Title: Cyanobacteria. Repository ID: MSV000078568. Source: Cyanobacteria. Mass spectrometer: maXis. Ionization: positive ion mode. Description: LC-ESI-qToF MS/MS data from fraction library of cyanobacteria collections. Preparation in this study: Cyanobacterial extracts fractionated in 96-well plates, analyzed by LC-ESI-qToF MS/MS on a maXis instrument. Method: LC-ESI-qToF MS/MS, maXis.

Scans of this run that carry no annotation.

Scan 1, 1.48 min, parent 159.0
90.5 ... 19, 98.0 ... 40, 99.5 ... 28, 107.0 ... 78, 108.5 ... 28, 116.0 ... 100, 137.0 ... 24, 138.5 ... 18, 146.0 ... 63, 147.0 ... 26

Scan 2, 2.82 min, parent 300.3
140.1 ... 14, 181.0 ... 3, 198.0 ... 3, 209.1 ... 5, 239.1 ... 3, 241.0 ... 6, 258.0 ... 3, 263.7 ... 5, 300.2 ... 3, 300.3 ... 100

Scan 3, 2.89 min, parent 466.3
241.2 ... 14, 337.3 ... 17, 338.2 ... 13, 412.3 ... 100, 413.3 ... 43, 430.3 ... 70, 430.3 ... 21, 431.3 ... 29, 448.3 ... 27, 466.3 ... 15

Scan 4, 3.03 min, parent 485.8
107.3 ... 50, 251.1 ... 42, 333.7 ... 44, 412.3 ... 48, 413.3 ... 100, 435.5 ... 41, 435.9 ... 42, 449.8 ... 43, 470.3 ... 79, 483.4 ... 40

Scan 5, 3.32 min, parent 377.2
269.1 ... 10, 273.0 ... 10, 303.2 ... 9, 324.9 ... 10, 333.2 ... 21, 334.2 ... 10, 361.2 ... 9, 375.2 ... 14, 375.2 ... 10, 377.2 ... 100

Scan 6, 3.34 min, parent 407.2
223.1 ... 8, 241.9 ... 9, 254.0 ... 7, 254.9 ... 8, 267.2 ... 7, 310.5 ... 9, 323.4 ... 8, 331.0 ... 8, 331.0 ... 8, 407.2 ... 100

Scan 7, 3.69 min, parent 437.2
133.3 ... 11, 188.9 ... 14, 231.1 ... 9, 236.5 ... 11, 282.9 ... 9, 320.2 ... 9, 332.0 ... 9, 391.8 ... 9, 406.7 ... 9, 437.2 ... 100

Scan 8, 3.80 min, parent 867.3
371.3 ... 5, 437.2 ... 11, 452.2 ... 5, 453.2 ... 100, 454.0 ... 5, 454.2 ... 43, 455.2 ... 19, 527.8 ... 5, 546.8 ... 5, 670.8 ... 5

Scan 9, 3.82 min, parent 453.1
175.3 ... 1, 215.0 ... 2, 231.0 ... 1, 278.0 ... 1, 307.9 ... 2, 324.2 ... 2, 339.2 ... 1, 379.1 ... 1, 413.1 ... 2, 453.2 ... 100

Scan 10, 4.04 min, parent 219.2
98.0 ... 7, 117.0 ... 7, 118.1 ... 7, 160.1 ... 8, 165.1 ... 7, 177.6 ... 7, 180.0 ... 10, 203.1 ... 13, 217.1 ... 17, 219.2 ... 100

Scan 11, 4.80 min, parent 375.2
242.9 ... 4, 251.1 ... 7, 265.9 ... 3, 284.4 ... 4, 284.9 ... 4, 289.2 ... 11, 314.0 ... 3, 315.5 ... 4, 373.2 ... 4, 375.2 ... 100

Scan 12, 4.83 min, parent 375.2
46.9 ... 3, 176.0 ... 3, 237.0 ... 3, 251.1 ... 5, 289.2 ... 11, 296.0 ... 3, 296.0 ... 3, 301.2 ... 2, 306.9 ... 4, 375.2 ... 100

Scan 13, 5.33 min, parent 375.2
133.1 ... 9, 263.1 ... 8, 265.2 ... 8, 269.3 ... 8, 306.0 ... 10, 329.2 ... 10, 329.2 ... 9, 348.0 ... 10, 373.2 ... 9, 375.2 ... 100

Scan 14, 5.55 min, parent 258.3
125.1 ... 6, 158.0 ... 7, 174.1 ... 6, 188.0 ... 6, 207.2 ... 9, 208.0 ... 6, 222.9 ... 6, 256.3 ... 13, 256.3 ... 9, 258.3 ... 100

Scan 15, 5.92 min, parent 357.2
65.4 ... 9, 116.5 ... 8, 220.9 ... 10, 223.5 ... 8, 229.5 ... 11, 288.9 ... 25, 322.1 ... 9, 326.4 ... 9, 357.1 ... 15, 357.2 ... 100

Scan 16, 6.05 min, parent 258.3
109.1 ... 5, 167.1 ... 5, 187.1 ... 5, 189.2 ... 5, 217.1 ... 5, 224.9 ... 5, 229.2 ... 5, 256.3 ... 6, 256.3 ... 16, 258.3 ... 100

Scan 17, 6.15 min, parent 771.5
227.0 ... 17, 243.9 ... 12, 295.1 ... 8, 343.2 ... 7, 491.2 ... 8, 496.9 ... 8, 706.9 ... 8, 771.3 ... 10, 771.3 ... 8, 771.5 ... 100

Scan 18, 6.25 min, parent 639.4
229.1 ... 2, 257.2 ... 2, 271.2 ... 2, 301.1 ... 2, 361.2 ... 2, 445.9 ... 2, 500.9 ... 2, 596.3 ... 3, 637.6 ... 2, 639.4 ... 100

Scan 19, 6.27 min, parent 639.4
148.0 ... 3, 226.9 ... 5, 359.2 ... 4, 361.2 ... 5, 364.3 ... 3, 486.9 ... 4, 487.5 ... 3, 624.3 ... 3, 635.4 ... 3, 639.4 ... 100

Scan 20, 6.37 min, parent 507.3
183.1 ... 2, 261.9 ... 2, 284.2 ... 2, 288.9 ... 4, 382.2 ... 3, 407.3 ... 2, 412.1 ... 2, 412.8 ... 3, 487.1 ... 2, 507.3 ... 100

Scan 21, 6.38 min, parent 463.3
127.0 ... 12, 139.7 ... 6, 199.1 ... 6, 337.2 ... 7, 340.8 ... 8, 378.2 ... 7, 379.4 ... 8, 419.2 ... 10, 461.3 ... 7, 463.3 ... 100

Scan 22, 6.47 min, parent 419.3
277.9 ... 5, 293.2 ... 5, 329.4 ... 6, 342.9 ... 4, 350.9 ... 11, 362.1 ... 4, 372.0 ... 6, 372.6 ... 4, 419.2 ... 29, 419.3 ... 100

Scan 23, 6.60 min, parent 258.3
87.0 ... 5, 95.1 ... 6, 137.1 ... 5, 161.1 ... 10, 208.2 ... 5, 225.2 ... 6, 233.9 ... 6, 256.3 ... 12, 258.1 ... 7, 258.3 ... 100

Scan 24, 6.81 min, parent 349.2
175.3 ... 8, 220.1 ... 10, 257.2 ... 10, 263.2 ... 8, 270.3 ... 11, 271.3 ... 12, 301.2 ... 9, 347.2 ... 8, 347.2 ... 10, 349.2 ... 100

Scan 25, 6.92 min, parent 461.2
219.1 ... 9, 226.0 ... 5, 277.5 ... 5, 347.1 ... 6, 349.2 ... 7, 356.1 ... 100, 357.1 ... 27, 358.1 ... 14, 461.2 ... 9, 461.2 ... 6

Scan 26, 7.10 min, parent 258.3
113.1 ... 6, 171.0 ... 6, 200.6 ... 6, 206.0 ... 7, 212.4 ... 7, 212.6 ... 7, 224.8 ... 8, 256.3 ... 7, 258.1 ... 8, 258.3 ... 100

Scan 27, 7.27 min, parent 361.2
194.1 ... 11, 223.1 ... 25, 227.0 ... 11, 235.1 ... 44, 274.2 ... 52, 286.3 ... 12, 315.2 ... 24, 343.2 ... 11, 359.2 ... 23, 361.2 ... 100

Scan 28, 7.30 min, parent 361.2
180.1 ... 12, 223.1 ... 11, 234.2 ... 21, 235.1 ... 24, 274.2 ... 11, 315.2 ... 100, 316.2 ... 17, 343.2 ... 28, 359.2 ... 12, 361.2 ... 98

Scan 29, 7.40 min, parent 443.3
140.1 ... 6, 231.1 ... 10, 271.1 ... 6, 288.9 ... 7, 340.1 ... 21, 341.1 ... 12, 356.2 ... 6, 372.3 ... 7, 377.9 ... 7, 443.3 ... 100

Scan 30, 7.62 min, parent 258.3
48.6 ... 7, 58.0 ... 8, 91.1 ... 8, 131.1 ... 7, 138.1 ... 7, 156.1 ... 8, 175.1 ... 16, 237.2 ... 9, 256.3 ... 21, 258.3 ... 100

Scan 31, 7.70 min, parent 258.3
47.6 ... 8, 145.1 ... 8, 175.1 ... 8, 197.9 ... 8, 201.2 ... 9, 216.0 ... 9, 217.6 ... 9, 256.3 ... 72, 258.3 ... 100, 258.3 ... 9

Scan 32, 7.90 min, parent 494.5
220.9 ... 15, 226.9 ... 7, 288.9 ... 8, 307.2 ... 9, 343.9 ... 6, 418.9 ... 7, 424.3 ... 6, 443.3 ... 6, 450.8 ... 7, 494.6 ... 100

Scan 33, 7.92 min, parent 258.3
58.0 ... 7, 123.1 ... 7, 175.1 ... 7, 179.0 ... 7, 187.1 ... 7, 189.0 ... 7, 193.3 ... 7, 256.3 ... 10, 256.3 ... 6, 258.3 ... 100

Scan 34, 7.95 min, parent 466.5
173.8 ... 8, 229.0 ... 9, 247.0 ... 8, 301.2 ... 11, 313.2 ... 8, 329.8 ... 9, 331.8 ... 10, 355.3 ... 8, 466.5 ... 100, 466.8 ... 9

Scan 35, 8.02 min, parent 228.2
131.0 ... 6, 145.9 ... 10, 164.0 ... 7, 170.1 ... 6, 187.0 ... 11, 188.0 ... 6, 190.1 ... 6, 215.4 ... 6, 228.2 ... 100, 228.3 ... 10

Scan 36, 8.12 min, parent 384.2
133.1 ... 7, 231.1 ... 8, 272.1 ... 13, 305.2 ... 7, 323.3 ... 8, 328.2 ... 13, 330.3 ... 17, 358.8 ... 8, 384.2 ... 100, 384.4 ... 10

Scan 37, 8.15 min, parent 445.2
222.0 ... 3, 288.9 ... 5, 308.9 ... 3, 345.2 ... 4, 384.2 ... 3, 384.2 ... 4, 427.9 ... 3, 443.4 ... 3, 444.9 ... 3, 445.2 ... 100

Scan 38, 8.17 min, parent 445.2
220.7 ... 2, 227.0 ... 3, 331.3 ... 2, 360.0 ... 2, 384.2 ... 2, 423.7 ... 2, 424.3 ... 2, 443.3 ... 5, 445.2 ... 100, 445.3 ... 4

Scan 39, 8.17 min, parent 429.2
154.1 ... 2, 159.0 ... 5, 184.1 ... 2, 193.1 ... 2, 226.9 ... 4, 232.1 ... 5, 233.6 ... 2, 327.2 ... 2, 429.2 ... 100, 429.4 ... 2

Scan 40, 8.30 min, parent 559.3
227.0 ... 11, 243.1 ... 14, 288.9 ... 13, 339.1 ... 100, 340.1 ... 29, 341.2 ... 13, 424.2 ... 9, 428.2 ... 25, 559.3 ... 14, 559.4 ... 22

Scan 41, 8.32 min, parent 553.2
95.1 ... 8, 105.1 ... 9, 216.1 ... 8, 295.0 ... 7, 318.2 ... 8, 334.2 ... 7, 339.2 ... 8, 350.9 ... 7, 551.6 ... 9, 553.3 ... 100

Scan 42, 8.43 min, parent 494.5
227.0 ... 4, 278.7 ... 3, 288.9 ... 13, 348.7 ... 3, 363.1 ... 3, 375.2 ... 2, 414.3 ... 3, 478.4 ... 2, 494.2 ... 3, 494.6 ... 100

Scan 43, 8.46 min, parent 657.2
178.7 ... 6, 227.0 ... 13, 347.2 ... 6, 456.8 ... 6, 621.4 ... 6, 639.3 ... 35, 640.3 ... 26, 641.3 ... 6, 657.3 ... 100, 657.4 ... 14

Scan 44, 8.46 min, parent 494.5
70.1 ... 7, 143.6 ... 7, 159.0 ... 7, 242.3 ... 6, 256.3 ... 6, 270.3 ... 6, 288.9 ... 9, 356.9 ... 6, 426.9 ... 6, 494.6 ... 100

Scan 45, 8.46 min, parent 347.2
83.2 ... 9, 203.0 ... 8, 235.1 ... 8, 269.2 ... 9, 282.9 ... 8, 291.0 ... 11, 309.2 ... 9, 345.2 ... 7, 345.2 ... 36, 347.3 ... 100

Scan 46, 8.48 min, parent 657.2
130.2 ... 10, 227.0 ... 25, 280.9 ... 10, 350.9 ... 11, 362.3 ... 11, 592.3 ... 10, 639.3 ... 34, 640.3 ... 24, 641.3 ... 10, 657.3 ... 100

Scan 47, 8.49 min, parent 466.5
101.2 ... 9, 201.0 ... 7, 245.0 ... 6, 250.1 ... 6, 398.9 ... 7, 401.2 ... 7, 435.3 ... 7, 466.4 ... 11, 466.5 ... 100, 466.6 ... 7

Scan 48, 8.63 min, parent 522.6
187.1 ... 10, 250.2 ... 7, 270.1 ... 7, 270.3 ... 8, 320.9 ... 14, 407.2 ... 8, 409.2 ... 10, 509.9 ... 8, 520.6 ... 8, 522.6 ... 100

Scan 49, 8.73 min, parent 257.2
89.1 ... 18, 103.1 ... 47, 111.1 ... 18, 121.1 ... 28, 124.0 ... 18, 189.2 ... 26, 197.0 ... 17, 240.3 ... 18, 255.2 ... 18, 257.2 ... 100

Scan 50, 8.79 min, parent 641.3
118.1 ... 1, 279.9 ... 1, 369.5 ... 1, 371.2 ... 1, 437.2 ... 1, 459.5 ... 1, 499.2 ... 1, 639.3 ... 1, 639.4 ... 1, 641.3 ... 100

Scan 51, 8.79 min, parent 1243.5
159.0 ... 5, 227.0 ... 6, 285.8 ... 6, 437.2 ... 5, 557.9 ... 6, 581.8 ... 4, 641.3 ... 100, 642.3 ... 54, 643.3 ... 28, 644.3 ... 8

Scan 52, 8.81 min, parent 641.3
226.9 ... 1, 281.2 ... 1, 371.2 ... 1, 437.2 ... 1, 506.7 ... 1, 561.3 ... 1, 572.9 ... 1, 633.1 ... 1, 639.3 ... 2, 641.3 ... 100

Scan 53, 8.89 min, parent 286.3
220.9 ... 4, 284.3 ... 63, 286.3 ... 100

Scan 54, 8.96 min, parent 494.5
159.0 ... 3, 211.1 ... 2, 227.0 ... 3, 288.9 ... 3, 337.1 ... 2, 356.9 ... 2, 492.5 ... 2, 492.6 ... 4, 494.3 ... 2, 494.6 ... 100

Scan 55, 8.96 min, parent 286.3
91.1 ... 3, 102.6 ... 4, 144.1 ... 4, 173.7 ... 3, 207.3 ... 3, 225.2 ... 3, 235.1 ... 3, 245.9 ... 4, 284.3 ... 15, 286.3 ... 100

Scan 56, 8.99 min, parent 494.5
188.1 ... 2, 227.0 ... 4, 242.3 ... 2, 272.9 ... 2, 288.9 ... 7, 357.2 ... 2, 424.9 ... 2, 491.8 ... 4, 492.6 ... 4, 494.6 ... 100

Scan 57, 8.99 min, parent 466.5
176.6 ... 4, 243.3 ... 4, 262.9 ... 3, 270.3 ... 4, 343.3 ... 3, 344.9 ... 3, 347.4 ... 3, 433.1 ... 3, 443.1 ... 3, 466.5 ... 100

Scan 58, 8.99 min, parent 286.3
102.1 ... 5, 128.9 ... 5, 141.7 ... 5, 153.1 ... 6, 219.4 ... 4, 220.9 ... 5, 229.2 ... 4, 233.9 ... 4, 284.3 ... 17, 286.3 ... 100

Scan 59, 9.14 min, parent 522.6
227.0 ... 9, 235.9 ... 9, 289.6 ... 8, 359.1 ... 8, 456.8 ... 9, 479.2 ... 8, 504.3 ... 9, 519.4 ... 10, 522.6 ... 100, 522.7 ... 8

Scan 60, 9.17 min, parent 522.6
173.1 ... 7, 175.9 ... 6, 184.9 ... 5, 251.0 ... 6, 259.9 ... 5, 271.3 ... 13, 320.8 ... 7, 393.2 ... 6, 406.2 ... 6, 522.6 ... 100

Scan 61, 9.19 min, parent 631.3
153.1 ... 11, 159.0 ... 21, 170.9 ... 9, 220.9 ... 12, 227.0 ... 33, 362.9 ... 19, 430.9 ... 42, 515.4 ... 10, 631.3 ... 100, 631.4 ... 24

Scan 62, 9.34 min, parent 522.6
133.6 ... 3, 173.2 ... 3, 232.6 ... 4, 319.9 ... 3, 388.9 ... 4, 399.9 ... 3, 489.3 ... 3, 508.0 ... 3, 520.6 ... 6, 522.6 ... 100

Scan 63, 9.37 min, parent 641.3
164.0 ... 5, 190.2 ... 4, 237.1 ... 5, 277.2 ... 6, 638.4 ... 5, 639.2 ... 5, 639.3 ... 11, 639.4 ... 6, 639.7 ... 5, 641.3 ... 100

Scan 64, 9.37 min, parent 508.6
226.9 ... 13, 264.9 ... 8, 270.3 ... 8, 288.9 ... 12, 441.4 ... 8, 451.8 ... 7, 465.4 ... 9, 469.1 ... 8, 505.3 ... 8, 508.6 ... 100

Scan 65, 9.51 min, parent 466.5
107.1 ... 4, 202.9 ... 3, 242.3 ... 3, 270.3 ... 3, 313.8 ... 3, 437.2 ... 3, 437.9 ... 3, 463.5 ... 3, 466.4 ... 3, 466.5 ... 100

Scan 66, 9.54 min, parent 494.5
159.0 ... 4, 175.1 ... 3, 192.8 ... 3, 219.2 ... 9, 220.9 ... 3, 227.0 ... 6, 270.3 ... 3, 288.9 ... 6, 396.8 ... 2, 494.6 ... 100

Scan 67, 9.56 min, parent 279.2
113.5 ... 9, 193.6 ... 12, 233.1 ... 9, 241.2 ... 9, 265.2 ... 9, 277.1 ... 42, 277.2 ... 53, 277.3 ... 10, 279.1 ... 11, 279.2 ... 100

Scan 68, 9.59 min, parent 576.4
159.0 ... 8, 230.9 ... 9, 314.8 ... 10, 395.2 ... 10, 443.9 ... 9, 507.1 ... 8, 512.9 ... 10, 573.4 ... 10, 574.4 ... 14, 576.4 ... 100

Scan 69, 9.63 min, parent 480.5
183.0 ... 6, 213.1 ... 6, 235.2 ... 7, 242.9 ... 6, 358.0 ... 6, 371.2 ... 7, 431.6 ... 6, 434.8 ... 6, 480.3 ... 7, 480.5 ... 100

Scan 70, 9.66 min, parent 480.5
113.1 ... 7, 159.0 ... 7, 206.6 ... 6, 242.3 ... 6, 339.3 ... 8, 407.3 ... 8, 446.3 ... 6, 458.1 ... 7, 478.5 ... 7, 480.5 ... 100

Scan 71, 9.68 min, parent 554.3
227.0 ... 13, 349.9 ... 13, 381.3 ... 13, 383.3 ... 12, 537.8 ... 13, 551.6 ... 41, 552.6 ... 32, 554.2 ... 14, 554.4 ... 100, 554.6 ... 19

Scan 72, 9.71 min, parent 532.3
227.0 ... 7, 254.1 ... 5, 279.2 ... 10, 336.3 ... 5, 515.0 ... 4, 521.4 ... 7, 521.9 ... 5, 529.4 ... 6, 530.4 ... 5, 532.4 ... 100

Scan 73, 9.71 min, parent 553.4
135.1 ... 9, 251.1 ... 8, 309.2 ... 7, 417.2 ... 10, 512.0 ... 9, 550.6 ... 31, 551.4 ... 10, 551.6 ... 31, 553.3 ... 9, 553.4 ... 100

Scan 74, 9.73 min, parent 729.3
227.0 ... 19, 252.9 ... 9, 351.1 ... 9, 534.2 ... 12, 624.3 ... 100, 625.3 ... 97, 626.3 ... 20, 663.2 ... 10, 727.5 ... 13, 729.4 ... 11

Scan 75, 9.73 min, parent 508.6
133.0 ... 10, 159.0 ... 7, 162.3 ... 6, 256.3 ... 7, 270.3 ... 7, 342.2 ... 6, 378.9 ... 9, 446.2 ... 6, 508.3 ... 7, 508.6 ... 100

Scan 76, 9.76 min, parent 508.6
227.0 ... 15, 300.0 ... 7, 306.9 ... 8, 342.2 ... 8, 373.2 ... 8, 373.7 ... 8, 426.1 ... 7, 461.2 ... 9, 508.6 ... 100, 508.7 ... 7

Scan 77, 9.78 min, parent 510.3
179.0 ... 7, 224.2 ... 8, 258.3 ... 8, 285.3 ... 7, 427.0 ... 7, 489.8 ... 7, 508.6 ... 100, 510.3 ... 32, 510.5 ... 6, 510.6 ... 15

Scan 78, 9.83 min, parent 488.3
172.1 ... 9, 270.3 ... 10, 285.1 ... 11, 350.9 ... 10, 373.2 ... 9, 449.2 ... 10, 477.8 ... 19, 485.3 ... 16, 486.4 ... 10, 488.3 ... 100

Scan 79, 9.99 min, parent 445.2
162.0 ... 10, 168.9 ... 10, 218.1 ... 100, 218.1 ... 16, 219.1 ... 17, 220.1 ... 12, 227.0 ... 13, 259.3 ... 11, 445.2 ... 14, 445.3 ... 11

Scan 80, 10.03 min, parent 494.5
159.0 ... 4, 227.0 ... 3, 242.3 ... 2, 270.3 ... 3, 288.9 ... 3, 308.8 ... 3, 413.3 ... 3, 414.3 ... 3, 492.6 ... 3, 494.6 ... 100

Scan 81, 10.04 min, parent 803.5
171.0 ... 4, 301.1 ... 10, 413.3 ... 100, 414.3 ... 26

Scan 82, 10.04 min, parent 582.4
185.9 ... 9, 192.1 ... 8, 217.0 ... 8, 282.9 ... 8, 372.2 ... 9, 413.3 ... 19, 414.3 ... 10, 415.3 ... 9, 582.3 ... 10, 582.4 ... 100

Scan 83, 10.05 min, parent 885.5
413.3 ... 34, 414.3 ... 12, 415.3 ... 7, 494.6 ... 97, 495.3 ... 100, 495.6 ... 31, 496.3 ... 26, 496.6 ... 11, 497.3 ... 8, 885.6 ... 21

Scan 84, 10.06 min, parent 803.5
301.1 ... 11, 413.3 ... 100, 414.3 ... 27, 415.3 ... 4

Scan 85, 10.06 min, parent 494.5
161.0 ... 1, 227.0 ... 5, 242.3 ... 3, 244.3 ... 1, 357.1 ... 2, 362.9 ... 1, 413.3 ... 3, 492.5 ... 2, 494.4 ... 2, 494.6 ... 100

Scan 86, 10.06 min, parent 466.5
159.0 ... 3, 211.0 ... 3, 214.2 ... 3, 267.1 ... 3, 295.1 ... 3, 442.2 ... 3, 466.3 ... 7, 466.5 ... 100, 466.6 ... 4, 466.8 ... 6

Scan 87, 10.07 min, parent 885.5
226.9 ... 7, 413.3 ... 20, 414.3 ... 9, 494.6 ... 100, 495.3 ... 45, 495.6 ... 42, 496.3 ... 16, 496.6 ... 8, 881.6 ... 7, 885.6 ... 7

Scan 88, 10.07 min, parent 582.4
157.1 ... 7, 254.3 ... 7, 310.9 ... 7, 361.2 ... 6, 545.8 ... 6, 548.8 ... 8, 571.4 ... 8, 577.5 ... 6, 580.4 ... 6, 582.4 ... 100

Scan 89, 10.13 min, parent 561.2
211.1 ... 12, 220.9 ... 12, 355.1 ... 100, 356.1 ... 24, 357.1 ... 14, 444.2 ... 67, 445.2 ... 21, 559.2 ... 13, 559.4 ... 24, 561.4 ... 13

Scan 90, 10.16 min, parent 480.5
159.0 ... 7, 172.1 ... 16, 177.1 ... 6, 221.8 ... 8, 228.3 ... 6, 306.9 ... 6, 409.7 ... 6, 413.3 ... 14, 414.3 ... 7, 480.5 ... 100

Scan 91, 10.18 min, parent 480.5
229.3 ... 5, 295.2 ... 5, 343.1 ... 5, 371.2 ... 5, 373.8 ... 5, 413.3 ... 7, 477.5 ... 5, 478.2 ... 5, 478.5 ... 5, 480.6 ... 100

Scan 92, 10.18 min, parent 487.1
87.2 ... 6, 116.1 ... 17, 162.0 ... 6, 172.1 ... 100, 173.1 ... 25, 218.1 ... 9, 305.2 ... 6, 439.1 ... 7, 485.1 ... 9, 485.3 ... 6

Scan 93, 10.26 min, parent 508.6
221.1 ... 3, 227.0 ... 3, 239.9 ... 4, 306.9 ... 11, 371.2 ... 7, 413.3 ... 3, 439.1 ... 6, 439.2 ... 3, 471.8 ... 3, 508.6 ... 100

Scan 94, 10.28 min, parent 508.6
139.1 ... 4, 201.0 ... 4, 227.0 ... 4, 260.9 ... 4, 284.3 ... 6, 288.9 ... 5, 371.2 ... 11, 506.6 ... 4, 508.6 ... 100, 508.9 ... 5

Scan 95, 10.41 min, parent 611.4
201.0 ... 3, 226.9 ... 3, 243.2 ... 3, 336.9 ... 5, 430.9 ... 3, 483.8 ... 3, 609.0 ... 4, 609.1 ... 2, 611.4 ... 100, 611.5 ... 2

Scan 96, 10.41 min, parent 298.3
71.9 ... 6, 72.2 ... 7, 120.9 ... 6, 184.9 ... 15, 185.9 ... 12, 247.3 ... 6, 252.9 ... 6, 287.6 ... 7, 298.0 ... 7, 298.3 ... 100

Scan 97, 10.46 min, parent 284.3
198.2 ... 2, 236.9 ... 2, 243.9 ... 2, 248.8 ... 2, 249.8 ... 2, 265.1 ... 2, 266.3 ... 2, 269.2 ... 2, 270.1 ... 2, 284.3 ... 100

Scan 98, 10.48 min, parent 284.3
65.8 ... 2, 151.7 ... 2, 233.9 ... 3, 266.3 ... 3, 282.3 ... 3, 282.8 ... 3, 283.9 ... 3, 284.1 ... 3, 284.3 ... 3, 284.3 ... 100

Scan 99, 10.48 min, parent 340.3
126.5 ... 6, 190.9 ... 6, 192.0 ... 8, 219.7 ... 7, 239.8 ... 7, 272.8 ... 6, 298.2 ... 7, 338.3 ... 9, 340.2 ... 7, 340.4 ... 100

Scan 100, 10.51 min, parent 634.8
159.0 ... 23, 227.0 ... 63, 362.9 ... 100, 363.9 ... 17, 430.9 ... 84, 431.9 ... 11, 498.9 ... 26, 565.1 ... 10, 566.9 ... 9, 632.4 ... 10

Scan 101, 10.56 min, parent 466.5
111.6 ... 6, 227.9 ... 8, 240.3 ... 6, 284.2 ... 5, 330.9 ... 6, 392.8 ... 5, 458.2 ... 6, 466.3 ... 9, 466.5 ... 100, 466.6 ... 6

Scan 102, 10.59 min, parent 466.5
173.0 ... 6, 227.0 ... 9, 237.6 ... 6, 243.3 ... 6, 313.9 ... 6, 315.0 ... 5, 430.1 ... 6, 466.3 ... 6, 466.5 ... 100, 466.6 ... 7

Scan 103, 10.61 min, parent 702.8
159.0 ... 28, 227.0 ... 60, 294.9 ... 17, 362.9 ... 49, 430.9 ... 100, 498.9 ... 25, 566.9 ... 26, 567.9 ... 11, 634.9 ... 12, 699.0 ... 8

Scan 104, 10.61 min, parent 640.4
163.0 ... 11, 227.0 ... 28, 291.1 ... 11, 311.3 ... 11, 430.9 ... 13, 442.9 ... 12, 507.1 ... 12, 572.5 ... 12, 638.4 ... 11, 640.4 ... 100

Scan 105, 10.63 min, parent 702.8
159.0 ... 23, 227.0 ... 42, 294.9 ... 7, 362.9 ... 30, 430.9 ... 100, 431.9 ... 7, 498.9 ... 24, 566.9 ... 16, 568.9 ... 8, 635.9 ... 6

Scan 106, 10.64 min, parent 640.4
161.0 ... 10, 227.0 ... 12, 231.2 ... 9, 357.1 ... 9, 430.9 ... 22, 472.9 ... 10, 507.1 ... 19, 554.4 ... 10, 638.5 ... 10, 640.4 ... 100

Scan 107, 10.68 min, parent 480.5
87.7 ... 3, 132.6 ... 3, 195.1 ... 3, 226.9 ... 3, 256.3 ... 3, 369.3 ... 3, 441.3 ... 5, 478.4 ... 3, 480.3 ... 3, 480.5 ... 100

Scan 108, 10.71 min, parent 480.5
228.3 ... 5, 254.3 ... 4, 270.3 ... 4, 347.1 ... 5, 363.4 ... 5, 441.3 ... 14, 465.5 ... 5, 466.9 ... 4, 468.1 ... 5, 480.5 ... 100

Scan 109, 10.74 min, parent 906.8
159.0 ... 12, 227.0 ... 100, 294.9 ... 11, 362.9 ... 38, 430.9 ... 26, 494.6 ... 11, 498.9 ... 19, 634.9 ... 15, 702.9 ... 26, 770.9 ... 18

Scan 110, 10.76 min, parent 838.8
130.3 ... 11, 159.0 ... 18, 227.0 ... 100, 430.9 ... 12, 498.9 ... 21, 566.9 ... 54, 634.9 ... 22, 702.9 ... 18, 727.7 ... 13, 783.0 ... 12

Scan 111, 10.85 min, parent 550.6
227.0 ... 9, 244.9 ... 6, 298.3 ... 6, 340.4 ... 6, 386.2 ... 6, 463.1 ... 6, 548.3 ... 7, 548.8 ... 12, 550.6 ... 100, 550.7 ... 10

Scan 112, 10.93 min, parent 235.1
110.2 ... 9, 122.1 ... 16, 135.1 ... 5, 139.0 ... 7, 184.9 ... 7, 191.6 ... 7, 197.8 ... 10, 212.9 ... 7, 233.1 ... 7, 235.1 ... 100

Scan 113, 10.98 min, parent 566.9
159.0 ... 28, 227.0 ... 83, 294.9 ... 24, 362.9 ... 100, 363.9 ... 19, 430.9 ... 73, 498.9 ... 16, 564.6 ... 15, 565.4 ... 10, 566.6 ... 15

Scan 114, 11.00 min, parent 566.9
159.0 ... 22, 160.0 ... 5, 227.0 ... 97, 294.9 ... 24, 362.9 ... 100, 363.9 ... 10, 430.9 ... 40, 522.6 ... 5, 566.6 ... 7, 566.9 ... 8

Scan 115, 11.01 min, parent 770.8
159.0 ... 19, 227.0 ... 100, 263.1 ... 13, 294.9 ... 24, 362.9 ... 32, 430.9 ... 26, 498.9 ... 68, 566.9 ... 33, 567.9 ... 13, 634.9 ... 16

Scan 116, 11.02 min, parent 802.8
159.0 ... 23, 227.0 ... 100, 228.0 ... 10, 362.9 ... 26, 430.9 ... 17, 494.6 ... 13, 498.9 ... 20, 567.3 ... 10, 634.9 ... 16, 702.9 ... 11

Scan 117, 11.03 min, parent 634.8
75.1 ... 8, 159.0 ... 22, 227.0 ... 79, 244.2 ... 7, 362.9 ... 100, 430.9 ... 83, 431.9 ... 8, 498.9 ... 27, 566.9 ... 9, 632.4 ... 9

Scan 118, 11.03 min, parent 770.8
159.0 ... 36, 176.7 ... 9, 227.0 ... 100, 362.9 ... 24, 430.9 ... 32, 498.9 ... 37, 566.9 ... 21, 634.9 ... 10, 750.8 ... 10, 768.5 ... 10
